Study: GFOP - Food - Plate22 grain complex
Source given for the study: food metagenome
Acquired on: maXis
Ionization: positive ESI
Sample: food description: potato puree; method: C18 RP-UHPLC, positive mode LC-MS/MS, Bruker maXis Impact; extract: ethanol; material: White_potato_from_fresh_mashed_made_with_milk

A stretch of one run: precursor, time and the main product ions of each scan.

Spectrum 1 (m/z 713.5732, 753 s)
[713.5725,100.0], [409.3309,15.7], [431.3073,8.9], [711.4308,6.7], [603.5287,5.0], [577.5115,4.5]

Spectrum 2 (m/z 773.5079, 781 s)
[773.5095,100.0], [195.0036,21.9], [469.2674,11.7], [327.2253,8.5], [491.2528,7.3], [771.4868,7.3], [170.9832,5.3], [603.5398,4.2], [492.2534,3.3], [597.4791,3.3]

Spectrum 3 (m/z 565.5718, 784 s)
[310.3112,100.0], [282.2792,95.7], [311.3125,27.2], [299.3062,27.1], [327.3376,20.4], [309.3297,18.5], [283.2853,17.7], [565.5685,11.3], [281.2964,11.2], [563.3746,8.6]

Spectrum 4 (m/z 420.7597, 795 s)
[335.1659,100.0], [163.0148,83.3], [184.0719,64.2], [355.1938,62.4], [124.9987,60.1], [86.0964,33.1], [333.1518,26.3], [181.0243,25.4], [337.1791,24.2], [185.0083,23.3]
